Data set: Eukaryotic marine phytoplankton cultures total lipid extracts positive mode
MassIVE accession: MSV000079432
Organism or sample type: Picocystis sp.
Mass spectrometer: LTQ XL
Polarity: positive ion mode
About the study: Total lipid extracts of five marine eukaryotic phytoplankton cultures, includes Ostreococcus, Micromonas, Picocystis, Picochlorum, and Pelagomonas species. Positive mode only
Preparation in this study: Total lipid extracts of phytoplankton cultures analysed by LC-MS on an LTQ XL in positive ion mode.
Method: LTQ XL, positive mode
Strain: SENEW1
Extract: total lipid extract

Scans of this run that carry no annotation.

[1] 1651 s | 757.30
221.132   21%, 265.123   24%, 299.207   69%, 309.126   45%, 343.191   57%, 353.158   47%, 547.200   100%, 669.264   61%, 712.828   22%, 713.458   51%

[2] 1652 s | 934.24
313.230   36%, 335.288   29%, 573.438   50%, 574.459   18%, 590.685   10%, 591.374   100%, 592.362   31%, 681.380   9%, 735.367   12%, 753.151   7%

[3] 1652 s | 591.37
243.219   5%, 261.255   16%, 313.302   65%, 317.306   15%, 335.272   38%, 573.403   100%

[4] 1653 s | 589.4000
261.126   8%, 311.281   12%, 317.289   8%, 335.169   12%, 477.441   5%, 479.447   6%, 491.351   7%, 497.506   20%, 515.429   14%, 571.421   100%

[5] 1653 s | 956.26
335.231   6%, 595.455   15%, 596.511   7%, 613.416   100%, 614.412   44%, 757.384   8%, 775.065   4%

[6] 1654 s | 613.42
335.252   10%, 337.275   9%, 503.413   17%, 521.400   41%, 522.447   12%, 529.283   7%, 539.379   22%, 577.452   8%, 595.424   100%, 596.436   17%

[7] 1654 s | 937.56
313.267   17%, 497.342   7%, 594.359   7%, 595.290   8%, 657.365   17%, 659.295   100%, 660.405   28%, 681.321   77%, 682.321   23%, 775.534   11%

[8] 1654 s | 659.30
347.067   10%, 405.130   17%, 497.222   100%, 498.338   22%

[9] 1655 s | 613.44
335.311   9%, 337.306   8%, 489.384   6%, 503.385   14%, 521.477   44%, 529.395   6%, 539.484   23%, 557.398   6%, 577.482   6%, 595.427   100%

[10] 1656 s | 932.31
311.237   7%, 313.211   31%, 335.272   32%, 571.440   27%, 572.458   15%, 573.471   46%, 589.396   100%, 590.567   62%, 591.484   71%, 735.492   11%

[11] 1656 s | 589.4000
261.172   10%, 311.159   11%, 317.319   8%, 335.207   13%, 477.295   7%, 491.374   7%, 497.394   21%, 515.358   13%, 571.393   100%, 572.490   28%

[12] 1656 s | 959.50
519.298   8%, 615.499   4%, 616.489   9%, 617.453   10%, 681.359   100%, 682.318   24%, 797.459   7%

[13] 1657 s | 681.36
347.053   8%, 405.059   13%, 519.284   100%, 520.277   24%

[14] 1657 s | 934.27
313.217   37%, 335.233   27%, 573.472   47%, 574.420   17%, 590.748   19%, 591.402   100%, 592.354   35%, 657.283   10%, 681.328   19%, 735.411   13%

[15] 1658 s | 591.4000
243.210   5%, 261.204   12%, 313.222   54%, 317.188   14%, 335.234   44%, 499.466   5%, 573.365   100%, 574.444   5%

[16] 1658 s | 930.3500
311.283   5%, 335.310   7%, 571.360   35%, 587.437   16%, 588.587   13%, 589.418   100%, 733.416   7%

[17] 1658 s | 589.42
261.272   6%, 311.259   12%, 317.349   7%, 335.243   11%, 477.346   5%, 479.495   5%, 491.390   5%, 497.483   20%, 515.331   13%, 571.369   100%

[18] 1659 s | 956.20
335.211   5%, 595.448   15%, 613.468   100%, 614.463   23%, 757.401   8%

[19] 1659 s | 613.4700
335.229   10%, 337.235   9%, 489.365   9%, 503.322   14%, 521.375   43%, 522.512   10%, 539.374   25%, 557.433   8%, 595.409   100%, 596.472   26%

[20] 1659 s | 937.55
313.219   19%, 594.304   11%, 595.320   11%, 657.368   29%, 658.568   14%, 659.402   100%, 660.361   26%, 681.328   100%, 682.329   33%, 775.484   10%

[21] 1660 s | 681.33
347.093   7%, 405.085   14%, 519.274   100%, 520.369   24%

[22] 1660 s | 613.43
335.243   10%, 337.268   9%, 489.385   8%, 503.452   17%, 521.383   45%, 529.327   8%, 539.415   28%, 557.515   7%, 577.493   8%, 595.441   100%

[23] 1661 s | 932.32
313.296   16%, 335.336   22%, 571.383   26%, 572.501   14%, 573.477   26%, 589.422   100%, 590.530   55%, 591.411   47%, 733.348   7%, 735.437   6%

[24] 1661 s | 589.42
261.176   7%, 311.270   10%, 317.336   7%, 335.339   11%, 479.470   5%, 497.416   19%, 498.467   7%, 515.420   12%, 571.382   100%, 572.360   23%

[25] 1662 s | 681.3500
347.134   9%, 405.075   14%, 519.297   100%, 520.301   23%

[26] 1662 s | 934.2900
313.264   34%, 335.241   26%, 573.437   50%, 574.488   18%, 590.729   20%, 591.405   100%, 592.376   33%, 657.352   12%, 681.305   26%, 735.406   13%

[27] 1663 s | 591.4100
243.172   6%, 261.218   15%, 313.280   55%, 317.243   16%, 335.179   41%, 499.437   5%, 573.423   100%

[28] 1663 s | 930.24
311.216   6%, 335.174   11%, 569.423   11%, 570.397   5%, 571.433   31%, 587.458   69%, 588.592   38%, 589.441   100%, 731.364   5%, 733.372   8%

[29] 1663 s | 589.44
261.232   8%, 311.181   14%, 317.250   7%, 335.243   13%, 491.367   6%, 496.413   8%, 497.512   18%, 515.398   10%, 570.578   34%, 571.442   100%

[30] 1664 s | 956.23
335.329   5%, 595.460   15%, 596.517   6%, 613.417   100%, 614.444   35%, 757.324   9%

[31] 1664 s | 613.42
335.173   10%, 337.397   9%, 489.409   8%, 503.361   16%, 521.388   46%, 522.537   9%, 539.399   22%, 557.461   7%, 595.435   100%, 596.536   18%

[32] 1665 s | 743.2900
221.116   34%, 265.163   72%, 285.087   62%, 309.139   54%, 329.016   77%, 353.152   46%, 479.432   29%, 547.331   100%, 655.375   61%, 699.314   69%

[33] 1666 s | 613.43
335.290   9%, 337.214   8%, 489.442   8%, 503.409   16%, 521.377   44%, 529.433   7%, 539.385   25%, 557.521   7%, 577.445   11%, 595.439   100%

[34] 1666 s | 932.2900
313.310   7%, 335.208   14%, 571.443   26%, 572.448   10%, 573.511   12%, 589.403   100%, 590.431   36%, 591.327   21%, 733.421   6%, 750.913   5%

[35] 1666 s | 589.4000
261.213   9%, 311.245   11%, 317.221   7%, 335.261   12%, 491.386   6%, 497.351   18%, 505.388   5%, 515.529   12%, 571.418   100%, 572.468   20%

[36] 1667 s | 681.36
347.098   8%, 405.122   15%, 519.264   100%, 520.271   20%

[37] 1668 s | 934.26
313.244   35%, 335.230   27%, 573.396   51%, 574.466   17%, 590.745   20%, 591.385   100%, 592.376   34%, 657.330   13%, 681.314   31%, 735.395   10%

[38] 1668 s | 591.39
261.143   19%, 313.202   57%, 317.193   14%, 335.191   40%, 573.394   100%

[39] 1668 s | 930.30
335.194   6%, 569.431   17%, 570.523   7%, 571.516   11%, 587.435   100%, 588.451   38%, 589.446   33%, 731.358   8%, 748.919   4%

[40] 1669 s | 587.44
475.385   8%, 477.390   15%, 489.362   13%, 495.340   34%, 496.425   9%, 503.327   9%, 513.358   17%, 517.402   6%, 569.378   100%, 570.397   33%

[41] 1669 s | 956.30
335.305   5%, 595.428   15%, 596.520   5%, 613.440   100%, 614.385   38%, 757.322   7%

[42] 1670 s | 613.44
335.278   12%, 337.253   11%, 489.372   9%, 503.283   20%, 521.379   44%, 522.490   15%, 539.435   26%, 557.447   10%, 595.428   100%, 596.478   33%

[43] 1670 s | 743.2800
221.056   28%, 265.073   32%, 285.134   53%, 309.149   41%, 329.262   45%, 353.135   31%, 547.276   100%, 567.311   27%, 655.391   34%, 699.279   36%

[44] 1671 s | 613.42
335.218   11%, 337.335   8%, 489.426   9%, 503.320   16%, 521.444   48%, 529.438   7%, 539.499   26%, 557.392   8%, 577.452   7%, 595.414   100%

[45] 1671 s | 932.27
335.229   13%, 571.428   26%, 572.457   8%, 573.562   14%, 589.379   100%, 590.407   34%, 591.362   25%, 653.303   12%, 655.264   8%, 681.297   14%

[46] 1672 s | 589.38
261.264   6%, 311.309   11%, 317.325   6%, 335.258   10%, 477.475   6%, 497.370   19%, 505.474   5%, 515.439   10%, 571.420   100%, 572.536   16%

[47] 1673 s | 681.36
347.118   7%, 405.072   14%, 519.301   100%, 520.260   22%

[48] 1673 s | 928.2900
335.273   9%, 337.256   5%, 567.408   7%, 569.401   20%, 585.416   36%, 586.616   27%, 587.454   100%, 731.404   7%

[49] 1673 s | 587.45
311.142   6%, 475.305   9%, 477.411   14%, 489.376   14%, 494.285   14%, 495.477   37%, 503.315   9%, 513.375   12%, 568.466   26%, 569.507   100%

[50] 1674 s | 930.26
335.229   5%, 569.476   16%, 570.432   7%, 571.498   5%, 587.359   100%, 588.439   40%, 589.485   14%, 653.286   6%, 681.332   5%, 731.457   7%

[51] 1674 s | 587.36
475.328   6%, 477.359   12%, 489.377   10%, 495.363   35%, 496.427   7%, 503.358   8%, 513.541   12%, 551.390   6%, 569.410   100%, 570.449   19%

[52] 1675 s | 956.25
335.259   5%, 595.441   15%, 613.422   100%, 614.456   22%, 757.335   8%

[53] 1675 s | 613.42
335.296   11%, 337.347   9%, 489.298   9%, 503.410   18%, 521.369   40%, 529.434   8%, 539.442   23%, 543.419   7%, 595.457   100%, 596.465   12%

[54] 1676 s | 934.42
313.280   31%, 335.263   23%, 573.484   43%, 574.488   16%, 591.320   100%, 592.395   32%, 653.252   18%, 655.296   19%, 657.398   15%, 681.364   45%

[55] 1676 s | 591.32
261.231   15%, 313.173   59%, 317.214   15%, 335.314   37%, 573.404   100%

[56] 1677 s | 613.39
335.239   10%, 337.406   10%, 489.427   8%, 503.466   18%, 521.489   41%, 539.496   26%, 543.367   8%, 557.505   9%, 577.531   7%, 595.437   100%

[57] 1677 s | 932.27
335.263   15%, 571.456   23%, 573.532   23%, 588.708   16%, 589.481   100%, 590.437   42%, 591.347   37%, 653.301   33%, 655.286   17%, 681.350   32%

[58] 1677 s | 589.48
261.102   7%, 311.293   9%, 335.292   12%, 491.421   7%, 497.474   25%, 498.370   7%, 515.405   15%, 570.311   7%, 571.417   100%, 572.528   27%

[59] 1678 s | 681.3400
347.132   8%, 405.205   14%, 519.238   100%, 520.254   23%

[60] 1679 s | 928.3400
335.206   11%, 337.336   6%, 567.412   16%, 568.414   6%, 569.509   9%, 585.405   100%, 586.395   38%, 587.386   46%, 651.177   5%, 729.333   8%

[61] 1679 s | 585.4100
335.284   7%, 337.302   7%, 475.383   22%, 493.401   53%, 494.491   19%, 501.417   8%, 511.315   17%, 549.466   8%, 567.383   100%, 568.387   28%

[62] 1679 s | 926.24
335.301   18%, 337.264   5%, 493.476   5%, 567.417   17%, 583.420   17%, 584.538   11%, 585.423   100%, 646.295   6%, 729.359   9%

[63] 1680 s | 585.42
335.252   7%, 475.316   15%, 487.393   6%, 493.340   60%, 501.437   9%, 511.317   22%, 529.471   7%, 549.376   8%, 566.484   7%, 567.412   100%

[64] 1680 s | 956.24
335.139   6%, 595.457   15%, 596.515   4%, 613.443   100%, 614.447   27%, 757.350   7%, 775.025   4%

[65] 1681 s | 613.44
335.256   8%, 337.363   8%, 489.447   8%, 503.373   16%, 521.357   36%, 522.456   9%, 539.397   19%, 577.397   8%, 595.451   100%, 596.388   17%

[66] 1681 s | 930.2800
569.456   18%, 570.471   7%, 586.568   9%, 587.485   100%, 588.461   39%, 589.481   16%, 651.251   12%, 653.311   22%, 681.328   25%, 731.302   9%

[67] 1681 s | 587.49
475.239   9%, 477.350   15%, 489.252   12%, 495.399   37%, 496.401   8%, 503.394   9%, 513.387   15%, 568.555   10%, 569.445   100%, 570.512   29%

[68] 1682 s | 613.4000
335.232   10%, 503.377   21%, 521.564   45%, 529.416   9%, 539.471   28%, 557.500   11%, 559.459   8%, 577.514   12%, 594.887   12%, 595.528   100%

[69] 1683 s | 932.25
571.438   30%, 573.512   24%, 588.863   27%, 589.501   100%, 590.628   55%, 591.433   33%, 653.248   77%, 654.248   21%, 681.302   78%, 682.322   27%

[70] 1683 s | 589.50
261.260   11%, 311.158   12%, 317.295   7%, 335.191   11%, 491.372   6%, 497.428   18%, 515.520   10%, 570.383   8%, 571.453   100%, 572.424   25%

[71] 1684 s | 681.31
347.101   8%, 405.083   13%, 519.232   100%, 520.245   23%

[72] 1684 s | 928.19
335.257   8%, 567.378   19%, 568.390   7%, 585.395   100%, 586.399   36%, 587.431   6%, 651.235   8%, 681.315   5%, 729.316   8%, 747.112   6%

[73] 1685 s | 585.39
335.184   8%, 337.318   7%, 475.433   17%, 487.399   8%, 493.409   47%, 494.409   10%, 501.395   8%, 511.352   17%, 567.368   100%, 568.366   29%

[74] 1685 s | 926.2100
335.220   31%, 337.202   7%, 491.351   6%, 565.365   9%, 567.461   19%, 583.431   44%, 584.571   22%, 585.401   100%, 727.289   7%, 729.285   10%

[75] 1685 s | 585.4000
335.306   11%, 381.209   9%, 473.372   8%, 475.401   17%, 492.424   9%, 493.397   47%, 511.484   16%, 515.355   7%, 566.528   17%, 567.452   100%

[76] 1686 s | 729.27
221.096   40%, 265.086   63%, 271.124   56%, 308.995   56%, 315.099   76%, 353.175   43%, 397.177   41%, 547.230   100%, 641.278   32%, 685.201   61%

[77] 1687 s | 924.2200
335.218   53%, 337.191   8%, 473.387   6%, 491.376   12%, 565.363   23%, 583.394   100%, 644.221   6%, 645.208   5%, 646.278   11%, 727.287   17%

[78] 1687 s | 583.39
229.206   8%, 335.317   22%, 337.270   8%, 455.319   7%, 463.443   6%, 473.331   24%, 491.347   68%, 509.404   21%, 547.433   6%, 565.375   100%

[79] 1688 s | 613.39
335.232   13%, 337.281   7%, 489.446   7%, 503.448   17%, 521.371   50%, 539.442   25%, 543.446   7%, 557.444   7%, 577.460   7%, 595.479   100%

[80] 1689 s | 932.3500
571.381   20%, 573.540   21%, 589.340   84%, 590.474   32%, 591.381   40%, 652.435   31%, 653.301   100%, 654.277   31%, 681.296   97%, 682.317   39%

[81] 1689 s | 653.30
347.074   9%, 405.076   23%, 489.316   8%, 490.361   22%, 491.215   100%, 492.206   24%

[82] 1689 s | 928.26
335.211   8%, 567.398   17%, 568.405   5%, 585.376   100%, 586.394   35%, 651.379   13%, 681.354   8%, 729.243   8%, 730.372   4%, 747.046   4%

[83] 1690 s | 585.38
335.284   10%, 475.275   21%, 493.346   54%, 494.416   13%, 511.321   22%, 512.387   7%, 529.442   7%, 549.446   9%, 567.370   100%, 568.429   27%

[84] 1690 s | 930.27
569.479   19%, 586.634   31%, 587.442   100%, 588.449   38%, 589.546   27%, 651.285   72%, 652.293   23%, 653.289   71%, 681.311   98%, 682.324   14%

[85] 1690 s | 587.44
475.409   14%, 476.441   10%, 477.397   13%, 489.276   11%, 494.246   11%, 495.509   31%, 513.554   12%, 568.366   17%, 569.385   100%, 570.490   25%

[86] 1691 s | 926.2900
335.208   51%, 336.240   10%, 337.247   9%, 565.400   17%, 567.480   19%, 583.388   74%, 584.400   32%, 585.416   100%, 727.274   11%, 729.361   8%

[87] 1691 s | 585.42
309.262   10%, 474.325   11%, 475.494   11%, 492.463   35%, 493.490   39%, 510.502   12%, 511.449   12%, 549.495   9%, 566.316   56%, 567.472   100%

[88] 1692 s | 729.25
221.104   34%, 265.058   58%, 271.076   51%, 309.059   62%, 315.120   73%, 353.048   48%, 441.158   33%, 547.258   100%, 641.336   49%, 685.280   59%

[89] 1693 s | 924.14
305.159   4%, 335.314   46%, 337.340   7%, 473.371   5%, 491.420   13%, 565.437   24%, 583.414   100%, 727.293   19%

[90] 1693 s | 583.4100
231.140   6%, 335.320   18%, 337.366   9%, 395.331   7%, 447.437   5%, 473.311   22%, 491.412   78%, 509.417   26%, 547.429   6%, 565.420   100%

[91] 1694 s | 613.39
335.284   13%, 337.321   12%, 489.376   9%, 503.341   16%, 521.392   47%, 529.389   6%, 539.393   25%, 557.448   7%, 577.465   10%, 595.513   100%

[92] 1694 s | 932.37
573.554   19%, 589.453   59%, 590.663   35%, 591.462   33%, 651.348   24%, 652.353   45%, 653.314   100%, 654.310   33%, 681.312   93%, 682.307   48%

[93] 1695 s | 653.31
347.064   10%, 405.016   17%, 406.088   6%, 489.236   11%, 490.207   33%, 491.235   100%, 492.248   22%

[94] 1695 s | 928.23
335.264   8%, 567.350   18%, 568.430   6%, 585.363   100%, 586.398   31%, 651.243   21%, 681.419   10%, 729.311   9%

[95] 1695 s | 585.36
461.317   8%, 475.302   21%, 487.081   7%, 493.454   51%, 494.481   13%, 511.289   22%, 529.472   7%, 566.780   8%, 567.407   100%, 568.434   26%

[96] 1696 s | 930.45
569.460   10%, 586.552   21%, 587.479   65%, 588.457   25%, 589.501   25%, 651.270   98%, 652.305   29%, 653.318   54%, 681.358   100%, 682.372   17%

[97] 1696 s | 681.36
347.130   8%, 405.082   14%, 519.288   100%, 520.307   16%

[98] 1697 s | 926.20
335.225   56%, 336.222   10%, 337.260   9%, 491.366   14%, 565.354   23%, 566.407   8%, 583.378   100%, 584.408   36%, 585.488   19%, 727.288   18%

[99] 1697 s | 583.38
229.248   11%, 335.251   17%, 337.288   10%, 473.416   33%, 474.406   11%, 491.322   63%, 492.464   21%, 509.326   18%, 565.361   100%, 566.400   29%

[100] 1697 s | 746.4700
271.020   5%, 309.114   5%, 315.168   8%, 547.238   11%, 729.267   100%, 730.281   12%
